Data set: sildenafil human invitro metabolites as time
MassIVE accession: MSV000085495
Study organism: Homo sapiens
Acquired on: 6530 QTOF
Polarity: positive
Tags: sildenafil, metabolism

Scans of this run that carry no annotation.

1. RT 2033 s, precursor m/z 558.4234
{"ions": [[101.0566, 7], [101.0908, 9], [107.0845, 6], [109.0225, 6], [109.1034, 8], [115.0751, 35], [117.0910, 100], [145.0976, 7], [151.0213, 8], [151.0442, 6], [153.0819, 8], [199.1265, 5], [209.0986, 5], [239.0903, 6], [293.0386, 8], [294.1357, 6], [296.1525, 7], [296.1830, 6]]}

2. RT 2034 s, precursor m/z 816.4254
{"ions": [[100.0482, 100], [101.0502, 12], [109.1019, 3], [113.0630, 5], [133.0937, 3], [141.0530, 4], [143.0737, 15], [144.0753, 3], [159.1013, 4], [187.0937, 5], [227.0767, 3], [342.1386, 3], [347.1655, 5], [448.2892, 3], [673.2162, 5], [676.1559, 3], [689.2467, 3], [816.4297, 4]]}

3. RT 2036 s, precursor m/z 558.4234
{"ions": [[100.0813, 10], [104.1073, 8], [115.0764, 32], [117.0912, 100], [121.0989, 8], [133.0933, 8], [135.1101, 8], [149.0583, 8], [171.1357, 13], [188.1335, 8], [199.1286, 15], [233.1758, 9], [251.1361, 11], [329.1824, 8], [331.1713, 9], [368.1159, 8], [515.2930, 8], [553.3549, 7]]}

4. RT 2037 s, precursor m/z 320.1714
{"ions": [[100.0468, 100], [101.0495, 19], [105.0708, 32], [106.9412, 12], [107.0845, 35], [109.0583, 17], [109.1005, 11], [125.0604, 10], [131.0769, 14], [140.9195, 12], [148.1166, 12], [161.0247, 6], [169.0974, 26], [183.1166, 20], [187.0421, 10], [192.1398, 8], [208.0555, 7], [210.1506, 15]]}

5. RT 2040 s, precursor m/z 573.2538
{"ions": [[253.1044, 2], [271.1167, 5], [325.1259, 2], [343.1375, 30], [344.1411, 5], [345.1422, 1], [413.1809, 1], [485.1988, 1], [501.2322, 13], [502.2375, 4], [503.2408, 1], [573.2535, 100]]}

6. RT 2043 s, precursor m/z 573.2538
{"ions": [[115.0747, 1], [253.1070, 2], [271.1151, 3], [325.1256, 2], [326.1259, 1], [343.1364, 29], [344.1414, 4], [345.1421, 1], [413.1722, 1], [429.2065, 1], [457.2065, 1], [485.2039, 1], [486.2064, 1], [501.2309, 13], [502.2321, 3], [503.2356, 1], [503.3203, 1], [573.2543, 100]]}

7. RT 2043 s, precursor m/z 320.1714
{"ions": [[100.0477, 100], [101.0467, 24], [105.0704, 22], [106.0636, 11], [107.0720, 12], [109.0718, 12], [110.0633, 15], [115.0546, 7], [119.0848, 9], [121.0954, 11], [125.0625, 12], [143.0885, 7], [159.1142, 6], [173.0575, 10], [195.0417, 8], [196.0872, 6], [235.0888, 13], [247.1075, 19]]}

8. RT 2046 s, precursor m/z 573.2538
{"ions": [[100.0488, 1], [101.0598, 1], [107.0805, 1], [115.0755, 4], [253.1070, 2], [271.1155, 6], [325.1286, 2], [343.1367, 31], [344.1397, 7], [345.1439, 1], [429.2103, 1], [457.1978, 1], [485.1989, 2], [486.2068, 1], [501.2327, 16], [502.2363, 4], [505.3406, 1], [573.2540, 100]]}

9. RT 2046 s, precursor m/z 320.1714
{"ions": [[100.0476, 100], [100.0777, 16], [101.0589, 27], [103.0192, 19], [107.0824, 17], [117.0714, 46], [119.0868, 13], [124.1069, 23], [125.0576, 44], [142.0749, 17], [143.0807, 16], [164.1078, 15], [167.0837, 19], [170.0779, 16], [199.1172, 22], [217.1052, 33], [229.1156, 18], [247.0736, 16]]}

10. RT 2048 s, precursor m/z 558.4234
{"ions": [[109.0996, 42], [115.0753, 53], [117.0928, 100], [120.0872, 20], [121.1008, 24], [133.0803, 14], [143.1105, 15], [145.0970, 13], [171.1353, 36], [172.1409, 21], [174.9362, 18], [193.1195, 14], [193.1630, 15], [239.0940, 27], [248.1415, 13], [253.1185, 18], [351.1850, 14], [357.2041, 15]]}

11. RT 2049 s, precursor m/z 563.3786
{"ions": [[100.0461, 1], [109.0989, 1], [126.9670, 1], [135.0405, 1], [135.1192, 1], [171.1107, 1], [176.9668, 1], [185.0899, 1], [185.1345, 1], [199.1446, 1], [209.1341, 1], [213.1251, 1], [309.2796, 13], [310.2811, 4], [311.2909, 1], [505.3418, 1], [554.8734, 1], [563.3764, 100]]}

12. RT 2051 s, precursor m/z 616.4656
{"ions": [[100.0821, 5], [101.0964, 4], [109.0660, 3], [115.0752, 27], [117.0913, 100], [118.0947, 8], [121.0996, 4], [157.0939, 3], [164.0872, 5], [175.1309, 8], [199.0914, 3], [201.0940, 6], [215.1015, 3], [233.0663, 4], [263.1094, 3], [271.1323, 5], [372.8222, 11], [524.3263, 3]]}

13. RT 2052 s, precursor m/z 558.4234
{"ions": [[105.0694, 3], [109.0986, 3], [115.0762, 9], [117.0908, 30], [119.0849, 5], [124.0750, 4], [131.0851, 5], [132.0904, 3], [133.0792, 6], [140.0772, 3], [159.1206, 3], [171.1381, 100], [172.1367, 13], [173.1320, 4], [175.1428, 6], [227.1487, 3], [243.2089, 9], [445.2688, 3]]}

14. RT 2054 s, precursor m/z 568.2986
{"ions": [[100.0477, 100], [101.0515, 12], [109.1036, 3], [115.0739, 6], [133.0999, 5], [143.0674, 5], [177.1254, 2], [183.1354, 4], [207.1180, 3], [325.1263, 9], [511.2612, 2]]}

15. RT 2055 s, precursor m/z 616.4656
{"ions": [[100.0412, 2], [101.0930, 5], [115.0760, 13], [116.0788, 4], [117.0914, 100], [118.0960, 7], [121.1032, 3], [129.0503, 2], [159.1400, 2], [173.0728, 3], [175.1298, 4], [185.0831, 2], [189.1186, 2], [325.1218, 6], [353.1325, 3], [372.8238, 7], [397.1887, 3], [561.2396, 3]]}

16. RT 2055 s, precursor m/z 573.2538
{"ions": [[115.0744, 2], [155.0899, 1], [169.0957, 1], [185.0954, 1], [253.1049, 4], [263.1030, 1], [271.1177, 5], [276.0776, 1], [291.0998, 1], [325.1212, 2], [343.1369, 32], [344.1423, 7], [413.1783, 1], [429.2068, 1], [485.1971, 2], [501.2305, 13], [502.2337, 6], [573.2543, 100]]}

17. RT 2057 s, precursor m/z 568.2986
{"ions": [[100.0485, 100], [101.0544, 9], [113.0597, 2], [115.0696, 3], [119.0753, 2], [125.0592, 4], [139.0744, 2], [143.0715, 4], [147.1181, 3], [151.0383, 2], [157.0585, 2], [183.0748, 2], [183.1335, 3], [199.1246, 3], [241.1152, 2], [251.1010, 3], [261.1345, 2], [325.1215, 11]]}

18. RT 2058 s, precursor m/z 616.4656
{"ions": [[101.0590, 5], [101.0967, 10], [105.0707, 3], [107.0490, 4], [115.0764, 24], [117.0911, 100], [118.0904, 6], [149.0936, 5], [159.0847, 4], [175.1328, 13], [223.1068, 4], [251.1191, 6], [253.1900, 5], [271.2039, 4], [277.1230, 7], [325.1271, 7], [487.4446, 4], [561.3583, 3]]}

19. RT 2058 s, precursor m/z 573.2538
{"ions": [[113.0218, 1], [133.0834, 1], [176.1435, 1], [208.0849, 1], [253.1027, 2], [263.1072, 3], [271.1168, 4], [291.1041, 1], [325.1309, 3], [326.1355, 1], [343.1366, 32], [344.1407, 7], [485.2043, 2], [486.2079, 1], [501.2329, 15], [502.2354, 4], [503.3093, 1], [573.2521, 100]]}

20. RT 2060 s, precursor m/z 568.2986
{"ions": [[100.0476, 100], [101.0550, 9], [112.0830, 2], [137.0933, 2], [159.1160, 3], [165.1106, 2], [171.1176, 3], [182.1589, 3], [188.1154, 3], [236.1619, 4], [253.1610, 2], [287.1169, 2], [325.1254, 12], [326.1314, 4]]}

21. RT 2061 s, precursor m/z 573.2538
{"ions": [[232.0869, 1], [253.1058, 2], [263.1058, 2], [271.1112, 4], [272.1177, 1], [289.1244, 1], [291.0978, 2], [325.1257, 2], [326.1305, 1], [343.1365, 33], [344.1390, 7], [345.1530, 1], [457.2112, 2], [485.2132, 1], [501.2310, 14], [502.2306, 5], [503.2343, 1], [573.2538, 100]]}

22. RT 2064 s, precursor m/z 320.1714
{"ions": [[100.0467, 78], [107.0852, 67], [109.0729, 36], [121.0602, 35], [129.0663, 34], [131.0386, 64], [131.0856, 100], [145.0962, 28], [147.1169, 47], [148.0755, 34], [149.1298, 40], [150.0758, 46], [155.0908, 48], [165.1353, 38], [169.0666, 56], [187.0334, 38], [191.0002, 40], [248.1602, 47]]}

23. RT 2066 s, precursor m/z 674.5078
{"ions": [[100.0836, 4], [101.0965, 5], [109.0980, 4], [113.0575, 3], [115.0749, 18], [116.0825, 3], [117.0910, 100], [118.0935, 7], [133.0844, 4], [157.1254, 3], [175.1326, 8], [213.1055, 3], [233.1710, 5], [249.1252, 3], [271.1204, 3], [292.2168, 3], [293.1493, 3], [306.1515, 3]]}

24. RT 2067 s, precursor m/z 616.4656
{"ions": [[101.0572, 8], [115.0728, 24], [116.0411, 8], [116.0780, 17], [117.0918, 100], [145.1000, 8], [149.0986, 9], [171.1133, 9], [175.0658, 8], [197.1387, 13], [219.0901, 9], [233.1235, 9], [237.1589, 8], [307.1696, 8], [325.1215, 9], [372.8210, 8], [391.1631, 8], [557.1597, 8]]}

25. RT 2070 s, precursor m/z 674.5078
{"ions": [[101.0972, 7], [115.0746, 19], [117.0910, 100], [118.0960, 9], [133.0880, 2], [175.1287, 8], [367.1778, 3]]}

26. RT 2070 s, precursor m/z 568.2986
{"ions": [[100.0481, 100], [101.0521, 10], [113.0604, 3], [115.0771, 4], [121.0975, 3], [125.0005, 3], [127.0378, 3], [133.0933, 4], [140.0376, 3], [143.0709, 5], [147.0775, 3], [149.1346, 3], [215.1200, 2], [231.1357, 3], [261.1301, 3], [295.2128, 3], [325.1271, 9], [347.2259, 4]]}

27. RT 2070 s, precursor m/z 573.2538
{"ions": [[113.0587, 1], [115.0727, 1], [251.1004, 1], [253.1024, 3], [263.1107, 2], [271.1172, 5], [272.1230, 1], [289.1251, 1], [319.1148, 1], [325.1304, 2], [343.1361, 31], [344.1402, 7], [345.1376, 2], [501.2305, 14], [502.2322, 5], [503.2448, 2], [503.3206, 3], [573.2538, 100]]}

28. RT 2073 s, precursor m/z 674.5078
{"ions": [[101.0957, 5], [115.0771, 19], [117.0916, 100], [118.0949, 9], [119.1030, 2], [149.0994, 2], [197.1338, 2], [233.1708, 3], [247.1399, 2], [271.1140, 3], [325.1312, 3]]}

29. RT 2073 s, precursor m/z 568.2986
{"ions": [[100.0477, 100], [101.0509, 11], [115.0686, 3], [117.0686, 3], [123.0683, 6], [127.0812, 2], [133.1014, 5], [143.0731, 4], [155.0794, 3], [171.0689, 4], [175.0787, 3], [184.0619, 3], [185.1466, 3], [239.1027, 3], [263.1725, 3], [287.1401, 7], [325.1263, 7], [483.2339, 3]]}

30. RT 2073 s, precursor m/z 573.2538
{"ions": [[100.0487, 1], [101.0623, 1], [137.0620, 1], [183.0763, 1], [185.1545, 1], [211.1303, 1], [271.1168, 4], [289.1186, 1], [291.1077, 2], [325.1241, 2], [343.1379, 32], [344.1363, 7], [429.2121, 2], [457.1996, 1], [501.2323, 10], [502.2399, 3], [503.3223, 2], [573.2538, 100]]}

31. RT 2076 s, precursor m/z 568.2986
{"ions": [[100.0484, 100], [101.0557, 15], [101.0875, 8], [115.0744, 9], [123.0794, 6], [125.0602, 3], [129.0522, 3], [131.0880, 4], [143.0692, 4], [145.0655, 4], [145.0920, 4], [167.0676, 4], [184.0711, 3], [218.1078, 3], [227.2018, 4], [287.1472, 6], [299.0612, 4], [325.1261, 4]]}

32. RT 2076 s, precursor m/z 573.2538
{"ions": [[107.0858, 1], [119.0819, 2], [147.0782, 1], [167.0927, 2], [174.9384, 1], [185.1547, 2], [187.1288, 2], [253.1030, 2], [271.1153, 3], [272.1141, 2], [325.1283, 4], [343.1371, 32], [344.1355, 7], [345.1477, 2], [501.2323, 13], [502.2333, 2], [503.3189, 2], [573.2535, 100]]}

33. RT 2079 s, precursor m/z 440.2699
{"ions": [[100.0097, 16], [101.0239, 100], [105.0732, 7], [109.1028, 4], [117.0185, 38], [118.0192, 7], [119.0849, 7], [121.1020, 14], [123.1182, 4], [134.9754, 60], [135.1141, 6], [135.9788, 5], [136.9722, 10], [147.1134, 5], [162.9717, 6], [175.1464, 6], [180.9810, 12], [253.1194, 5]]}

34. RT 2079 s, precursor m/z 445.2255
{"ions": [[105.0722, 64], [107.0834, 56], [109.1045, 30], [119.0828, 100], [121.0983, 39], [122.0638, 42], [141.0741, 41], [147.0772, 27], [147.1144, 32], [148.1160, 27], [149.0188, 28], [158.9116, 32], [159.0761, 44], [179.1048, 26], [197.1343, 32], [217.0462, 32], [265.1529, 25], [271.1998, 24]]}

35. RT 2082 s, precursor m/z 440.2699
{"ions": [[100.0119, 18], [101.0230, 100], [101.0763, 4], [102.0286, 5], [105.0676, 5], [107.0852, 12], [109.1028, 4], [117.0185, 41], [117.0664, 4], [131.0836, 5], [134.9746, 52], [135.9799, 4], [136.9694, 5], [143.0865, 4], [145.1016, 5], [147.1143, 5], [162.9670, 13], [180.9785, 22]]}

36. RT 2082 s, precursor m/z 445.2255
{"ions": [[105.0679, 100], [107.0853, 42], [109.0983, 58], [121.0993, 74], [133.0983, 53], [135.1103, 36], [137.1391, 39], [145.0965, 38], [149.0928, 49], [149.1259, 34], [159.1178, 45], [163.0756, 40], [169.1001, 38], [173.1003, 35], [179.0788, 37], [197.1324, 33], [237.1287, 38], [263.0627, 31]]}

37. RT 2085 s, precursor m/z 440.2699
{"ions": [[100.0098, 9], [101.0232, 100], [102.0237, 3], [107.0859, 6], [109.0990, 7], [115.0747, 3], [117.0185, 29], [118.0206, 3], [121.1003, 7], [134.9753, 62], [135.9793, 3], [147.1155, 3], [161.1312, 8], [162.9653, 6], [169.0957, 4], [180.9795, 26], [185.1660, 4], [415.2009, 3]]}

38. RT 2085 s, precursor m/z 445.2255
{"ions": [[106.0720, 44], [107.0870, 76], [109.0983, 100], [111.0821, 41], [119.0892, 48], [133.1010, 60], [135.1155, 97], [145.1010, 39], [147.1140, 41], [159.1182, 55], [173.0565, 34], [185.1005, 33], [187.1464, 75], [189.1295, 43], [199.1319, 33], [207.0296, 36], [215.1850, 44], [235.0316, 33]]}

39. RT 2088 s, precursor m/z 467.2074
{"ions": [[109.1022, 6], [119.0831, 4], [123.1099, 4], [132.9841, 7], [137.1324, 7], [139.0742, 4], [167.0923, 4], [171.0600, 4], [171.1319, 4], [175.1093, 5], [198.9649, 100], [199.9713, 6], [200.9540, 10], [202.1285, 5], [242.9542, 28], [311.0912, 11], [320.1845, 4], [355.0805, 4]]}

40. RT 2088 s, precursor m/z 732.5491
{"ions": [[101.0960, 3], [115.0735, 23], [116.0816, 2], [117.0901, 100], [118.0935, 7], [145.1003, 3], [146.0946, 3], [175.1298, 8], [177.1234, 3], [180.0734, 3], [184.0735, 39], [185.0734, 3], [227.0915, 4], [233.1647, 3], [309.2687, 2], [325.1224, 3], [328.8810, 2], [353.2495, 2]]}

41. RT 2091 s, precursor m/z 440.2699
{"ions": [[100.0105, 20], [101.0232, 100], [102.0267, 5], [107.0871, 7], [109.1012, 6], [111.0419, 3], [115.0717, 3], [117.0191, 33], [119.0892, 3], [121.0965, 3], [129.0339, 3], [134.9744, 54], [135.1183, 6], [145.1039, 3], [162.9712, 8], [180.9778, 27], [185.1353, 4], [237.1243, 3]]}

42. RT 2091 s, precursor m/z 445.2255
{"ions": [[105.0692, 69], [107.0857, 83], [108.0842, 53], [109.0635, 45], [109.0994, 34], [119.0509, 42], [119.0837, 36], [121.0601, 41], [122.1007, 45], [129.0953, 35], [133.1012, 100], [143.0883, 42], [147.1207, 49], [149.1317, 35], [163.0766, 39], [173.1302, 100], [180.0874, 32], [223.1323, 36]]}

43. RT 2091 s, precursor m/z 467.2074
{"ions": [[105.0661, 6], [111.1185, 5], [116.9937, 16], [121.1010, 5], [126.9424, 8], [132.9928, 7], [133.0976, 5], [147.1179, 5], [175.1067, 8], [185.1344, 6], [195.1170, 6], [198.9650, 100], [200.9692, 4], [242.9524, 30], [258.1473, 4], [311.0910, 18], [337.1670, 4], [355.0800, 5]]}

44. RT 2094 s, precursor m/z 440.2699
{"ions": [[100.0111, 23], [101.0236, 100], [102.0252, 5], [107.0818, 4], [109.1027, 5], [117.0178, 45], [118.0240, 5], [119.0843, 12], [121.1005, 4], [133.0972, 5], [134.9741, 50], [159.1129, 6], [162.9687, 5], [166.0747, 3], [180.9795, 23], [181.9742, 4], [249.1554, 4], [415.1913, 4]]}

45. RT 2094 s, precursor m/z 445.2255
{"ions": [[108.0882, 70], [117.0718, 71], [119.0837, 55], [121.0965, 87], [125.0909, 56], [133.0240, 52], [136.9238, 83], [146.1028, 48], [147.0705, 84], [147.1230, 50], [181.0981, 45], [189.1621, 66], [191.0824, 60], [207.0308, 45], [209.0436, 49], [235.1003, 100], [259.1316, 89], [277.1339, 74]]}

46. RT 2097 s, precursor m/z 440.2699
{"ions": [[101.0235, 100], [102.0287, 7], [107.0848, 12], [109.1029, 5], [111.0456, 5], [117.0176, 43], [118.0151, 5], [119.0872, 4], [123.1159, 5], [124.9899, 4], [133.1003, 6], [134.9752, 45], [162.9703, 10], [171.1175, 4], [180.9821, 17], [221.1261, 4], [319.1890, 4], [415.1990, 6]]}

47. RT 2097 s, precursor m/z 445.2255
{"ions": [[105.0730, 91], [109.0618, 100], [109.0927, 51], [119.0839, 78], [139.0788, 75], [147.0615, 55], [149.0270, 77], [149.1214, 70], [159.1098, 95], [165.0616, 81], [184.0677, 61], [189.1257, 54], [201.1524, 86], [203.0273, 52], [229.0752, 86], [242.1915, 62], [267.9903, 55], [277.0825, 75]]}

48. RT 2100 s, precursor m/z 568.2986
{"ions": [[100.0482, 100], [101.0585, 23], [109.1008, 10], [119.0895, 4], [133.0925, 4], [143.0938, 4], [147.1136, 4], [149.0969, 4], [159.1167, 6], [181.0967, 4], [215.0089, 4], [239.1404, 4], [251.1383, 5], [287.1443, 4], [325.1273, 4], [327.0528, 7], [374.2026, 4], [377.1859, 4]]}

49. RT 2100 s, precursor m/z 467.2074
{"ions": [[101.0574, 6], [107.0834, 15], [109.1042, 14], [113.0605, 12], [116.9914, 7], [121.1018, 7], [131.0853, 6], [135.0406, 7], [139.1142, 6], [175.1022, 5], [185.1282, 6], [187.1450, 7], [197.1335, 8], [198.9649, 100], [222.9720, 6], [242.9558, 24], [253.1879, 7], [311.0850, 13]]}

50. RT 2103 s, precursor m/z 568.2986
{"ions": [[100.0478, 100], [101.0562, 15], [109.1003, 3], [111.1151, 3], [113.0576, 3], [115.0726, 4], [121.0634, 3], [142.9435, 3], [147.1022, 4], [183.1146, 3], [214.1294, 3], [236.1517, 5], [239.0859, 4], [263.1793, 4], [279.0306, 3], [286.1329, 3], [287.1450, 7], [429.2668, 3]]}

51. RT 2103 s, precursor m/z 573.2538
{"ions": [[101.0625, 2], [119.0864, 2], [121.0702, 3], [171.1370, 1], [176.9635, 2], [227.1294, 1], [239.0948, 1], [253.1020, 2], [253.1534, 1], [271.1108, 4], [325.1265, 3], [326.1331, 1], [343.1366, 29], [344.1405, 7], [486.2082, 2], [501.2318, 15], [502.2426, 4], [573.2520, 100]]}

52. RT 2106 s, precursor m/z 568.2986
{"ions": [[100.0475, 100], [101.0589, 23], [109.1019, 5], [117.0514, 4], [117.0905, 3], [121.1005, 5], [143.0680, 6], [145.1042, 5], [171.0626, 3], [171.0966, 3], [187.1011, 7], [189.1213, 3], [207.1171, 3], [237.1236, 3], [283.2616, 4], [312.2913, 6], [325.1298, 3], [327.2105, 5]]}

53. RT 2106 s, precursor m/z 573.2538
{"ions": [[101.0602, 3], [109.0997, 2], [123.1153, 1], [133.0859, 2], [159.1109, 1], [173.1305, 1], [239.0946, 2], [253.1051, 3], [271.1172, 4], [285.1544, 1], [289.1228, 2], [325.1275, 2], [343.1366, 30], [344.1435, 8], [485.2022, 2], [501.2302, 15], [502.2274, 2], [573.2524, 100]]}

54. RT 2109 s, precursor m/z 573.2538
{"ions": [[115.0698, 1], [147.1195, 2], [163.1073, 1], [205.1228, 1], [239.0915, 1], [253.1064, 3], [271.1188, 5], [289.1192, 1], [325.1247, 2], [326.1266, 1], [343.1374, 35], [344.1424, 6], [345.1476, 1], [457.2036, 1], [485.1953, 2], [501.2309, 13], [502.2334, 3], [573.2539, 100]]}

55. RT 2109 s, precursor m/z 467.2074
{"ions": [[107.0891, 16], [109.0985, 23], [129.0331, 22], [129.0629, 13], [137.0550, 17], [163.1068, 17], [163.1397, 11], [173.1337, 14], [177.1029, 10], [183.1236, 15], [198.9644, 100], [199.9681, 24], [209.1293, 18], [215.0822, 15], [242.9568, 57], [307.2526, 14], [308.2533, 15], [311.0894, 24]]}

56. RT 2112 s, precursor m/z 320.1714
{"ions": [[100.0467, 100], [101.0509, 17], [105.0662, 15], [107.0929, 12], [109.9985, 12], [111.1036, 15], [121.0963, 13], [123.0763, 29], [125.0604, 16], [128.0531, 14], [145.0175, 12], [156.0832, 21], [157.0941, 18], [171.0737, 12], [171.1150, 19], [177.0607, 15], [249.1542, 15], [262.1681, 14]]}

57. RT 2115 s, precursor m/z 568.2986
{"ions": [[100.0476, 100], [101.0517, 6], [113.0565, 4], [117.0517, 3], [123.1152, 3], [125.0594, 2], [134.9615, 3], [135.1138, 2], [143.0727, 3], [173.0730, 2], [175.1476, 2], [195.1272, 2], [199.1078, 3], [227.1389, 2], [243.1604, 2], [269.2432, 3], [287.1431, 3], [311.2891, 3]]}

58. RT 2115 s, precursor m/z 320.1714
{"ions": [[100.0458, 100], [101.0576, 23], [105.0659, 22], [107.0517, 11], [107.0859, 13], [109.0290, 17], [123.0108, 17], [125.0555, 15], [126.0638, 9], [131.0817, 13], [141.0509, 9], [143.0878, 18], [160.1135, 10], [195.0850, 15], [205.1020, 10], [219.0882, 18], [263.1525, 10], [277.1606, 16]]}

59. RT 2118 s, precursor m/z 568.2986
{"ions": [[100.0485, 100], [101.0521, 10], [115.0747, 3], [117.0629, 4], [121.1028, 3], [125.0592, 5], [133.0981, 2], [149.1056, 3], [172.1187, 3], [184.0819, 3], [215.1231, 3], [221.1189, 2], [227.1051, 4], [237.1152, 3], [283.2639, 4], [287.1455, 3], [319.1901, 3], [325.1250, 5]]}

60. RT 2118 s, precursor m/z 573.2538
{"ions": [[100.0461, 1], [105.0711, 1], [107.0824, 1], [123.1138, 1], [133.0967, 1], [197.1340, 1], [253.1026, 3], [271.1153, 5], [283.2595, 1], [325.1264, 2], [343.1358, 31], [344.1390, 6], [345.1430, 1], [457.2126, 1], [485.2046, 2], [501.2315, 13], [502.2325, 3], [573.2523, 100]]}

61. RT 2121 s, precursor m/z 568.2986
{"ions": [[100.0479, 100], [101.0527, 7], [105.0721, 2], [117.0634, 4], [121.1003, 2], [133.0928, 2], [143.0710, 3], [171.0662, 2], [187.1504, 3], [208.0829, 2], [215.1256, 3], [223.1328, 3], [243.1553, 3], [283.2634, 5], [305.1894, 4], [383.2141, 3]]}

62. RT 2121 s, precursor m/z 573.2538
{"ions": [[100.0443, 1], [105.0672, 1], [113.0563, 1], [124.0789, 1], [133.0948, 1], [163.1425, 1], [223.1435, 1], [253.1043, 1], [271.1151, 6], [325.1250, 4], [343.1371, 28], [344.1416, 7], [413.1866, 1], [485.2062, 1], [501.2283, 15], [502.2387, 4], [503.2348, 1], [573.2523, 100]]}

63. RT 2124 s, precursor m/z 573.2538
{"ions": [[100.0456, 2], [109.1024, 1], [119.0826, 3], [223.1434, 1], [239.1021, 1], [253.1083, 2], [271.1175, 6], [289.1297, 1], [321.2403, 1], [325.1290, 3], [343.1360, 30], [344.1422, 4], [345.1415, 1], [457.2007, 1], [485.2049, 2], [501.2281, 13], [502.2383, 5], [573.2533, 100]]}

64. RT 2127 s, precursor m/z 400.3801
{"ions": [[105.0730, 7], [107.0880, 8], [109.1021, 17], [121.0945, 6], [123.1199, 7], [131.0816, 13], [135.1183, 8], [155.0839, 10], [171.0797, 7], [171.1153, 6], [187.1120, 12], [197.1326, 5], [209.0918, 6], [213.1271, 20], [214.1320, 7], [283.2591, 6], [311.2942, 100], [312.2975, 24]]}

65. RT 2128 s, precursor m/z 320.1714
{"ions": [[100.0476, 100], [105.0728, 17], [107.0805, 10], [120.0900, 9], [125.0595, 14], [128.0328, 9], [129.0176, 7], [131.0857, 7], [136.0474, 8], [137.9743, 10], [146.9849, 7], [169.0864, 7], [174.0707, 8], [192.1406, 9], [193.0958, 9], [203.0784, 11], [219.1162, 6], [226.1884, 7]]}

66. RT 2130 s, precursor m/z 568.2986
{"ions": [[100.0476, 100], [101.0490, 9], [105.0678, 3], [107.0858, 3], [113.0738, 2], [121.1024, 3], [133.0998, 2], [137.0947, 3], [143.0717, 2], [163.1492, 2], [184.0775, 3], [187.1107, 3], [197.0945, 3], [213.1298, 2], [223.1082, 5], [235.1517, 2], [293.1885, 2], [325.1243, 3]]}

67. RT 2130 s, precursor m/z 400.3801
{"ions": [[107.0872, 25], [109.1021, 17], [119.0879, 12], [131.0835, 19], [145.1001, 11], [171.0812, 57], [172.0852, 12], [181.0989, 17], [185.1060, 22], [199.1112, 14], [209.1070, 11], [213.1275, 67], [214.1267, 12], [227.1489, 15], [275.1710, 10], [283.2635, 16], [311.2959, 100], [312.3008, 33]]}

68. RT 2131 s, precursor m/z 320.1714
{"ions": [[100.0478, 100], [105.0742, 10], [107.0862, 27], [108.0864, 11], [121.1052, 10], [125.0620, 19], [133.0203, 13], [142.9375, 18], [143.0822, 12], [152.0681, 18], [155.0826, 19], [167.0826, 14], [173.1149, 10], [174.1048, 11], [182.1068, 11], [192.0893, 24], [203.0297, 13], [217.1007, 12]]}

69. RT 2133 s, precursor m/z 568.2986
{"ions": [[100.0476, 100], [101.0489, 14], [109.0673, 2], [125.0002, 4], [143.0777, 5], [147.1175, 3], [159.1159, 4], [184.0731, 10], [187.1179, 2], [189.0482, 2], [191.1017, 2], [215.1281, 4], [223.1250, 2], [237.1173, 2], [259.1437, 2], [311.2923, 2], [568.3063, 3]]}

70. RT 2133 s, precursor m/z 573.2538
{"ions": [[109.1008, 1], [187.1197, 1], [199.1165, 1], [255.1709, 1], [271.1148, 5], [289.1309, 1], [321.2332, 1], [325.1308, 4], [326.1273, 1], [343.1375, 36], [344.1439, 3], [369.1525, 1], [457.2106, 1], [485.2024, 3], [501.2333, 12], [502.2310, 5], [503.2435, 1], [573.2522, 100]]}

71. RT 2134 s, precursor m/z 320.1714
{"ions": [[100.0465, 100], [101.0497, 9], [107.0854, 22], [119.0883, 12], [125.0618, 18], [127.0528, 8], [133.1005, 9], [138.0275, 13], [139.0475, 11], [140.9143, 12], [153.0316, 9], [169.0980, 12], [191.0911, 7], [192.0477, 10], [193.1030, 15], [198.8123, 7], [200.1086, 11], [250.1164, 9]]}

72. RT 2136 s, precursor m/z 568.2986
{"ions": [[100.0483, 100], [101.0516, 15], [105.0649, 3], [113.0556, 2], [119.0867, 4], [125.0003, 9], [133.0929, 3], [137.1307, 2], [143.0660, 4], [159.1124, 3], [184.0731, 42], [187.1134, 4], [215.1246, 8], [229.0962, 3], [251.1432, 4], [279.1346, 3], [279.1725, 3], [311.2947, 4]]}

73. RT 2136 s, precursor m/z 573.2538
{"ions": [[113.0581, 2], [121.0996, 1], [133.0990, 1], [145.0979, 1], [147.1180, 1], [173.1342, 1], [223.1440, 1], [253.1118, 3], [271.1161, 5], [325.1243, 2], [343.1380, 35], [344.1414, 5], [429.2095, 1], [485.1981, 2], [486.2026, 1], [501.2295, 14], [502.2352, 4], [573.2528, 100]]}

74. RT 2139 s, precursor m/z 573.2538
{"ions": [[105.0654, 1], [107.0876, 1], [133.0957, 1], [145.0981, 1], [149.1306, 1], [213.1597, 1], [253.1022, 2], [271.1158, 5], [272.1122, 1], [325.1254, 2], [343.1390, 29], [344.1419, 7], [345.1423, 1], [457.1929, 1], [485.2047, 1], [501.2302, 17], [502.2357, 4], [573.2529, 100]]}
